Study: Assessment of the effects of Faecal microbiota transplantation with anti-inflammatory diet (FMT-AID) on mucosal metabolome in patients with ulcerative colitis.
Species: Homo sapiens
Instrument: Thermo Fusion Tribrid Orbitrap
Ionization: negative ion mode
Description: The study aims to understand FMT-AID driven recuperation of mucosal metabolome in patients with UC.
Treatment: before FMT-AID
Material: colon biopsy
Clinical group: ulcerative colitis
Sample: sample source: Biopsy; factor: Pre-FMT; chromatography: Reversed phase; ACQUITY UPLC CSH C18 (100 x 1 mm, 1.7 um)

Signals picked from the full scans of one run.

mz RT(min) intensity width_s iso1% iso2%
283.2437 9.75 7.4e4 16 - -
332.2450 9.75 7.2e4 5 - -
235.1343 9.75 5.5e4 9 - -
427.1594 9.75 4.4e4 14 - -
321.0633 9.75 4.2e4 5 - -
295.1559 9.75 3.6e4 7 - -
247.1707 9.75 2.9e4 16 - -
115.9183 9.75 2.0e4 53 - -
463.2090 9.75 2.0e4 9 - -
271.2285 9.75 1.8e4 12 - -
363.2105 9.75 1.7e4 12 - -
231.1605 9.78 1.3e5 12 13 -
249.1501 9.81 2.2e5 5 - -
435.2690 9.81 1.5e5 7 - -
431.1856 9.81 1.4e5 5 - -
435.2740 9.81 5.9e4 7 - -
213.1498 9.84 7.1e4 9 - -
480.3301 9.84 6.3e4 14 - -
540.2664 9.84 2.2e4 9 - -
339.2181 9.84 1.9e4 11 - -
580.2363 9.87 1.7e5 12 36 -
522.1925 9.87 1.5e5 5 - -
488.3157 9.87 1.5e5 14 31 -
269.0784 9.87 7.9e4 30 - -
432.1621 9.87 5.9e4 16 - -
616.2862 9.87 5.7e4 14 - -
538.2696 9.87 5.7e4 11 - -
303.2178 9.87 3.5e4 12 - -
778.4720 9.87 2.5e4 11 - -
565.2887 9.87 2.4e4 12 - -
120.0774 9.87 2.4e4 9 - -
281.1762 9.87 1.9e4 41 - -
135.8947 9.87 1.7e4 35 - -
607.4749 9.90 2.3e5 9 37 -
257.1762 9.90 1.5e5 7 - -
339.2100 9.90 9.3e4 13 25 39
311.1848 9.90 9.1e4 11 - -
315.1968 9.90 8.4e4 9 - -
241.1812 9.90 6.8e4 18 - -
193.9918 9.90 6.5e4 84 - -
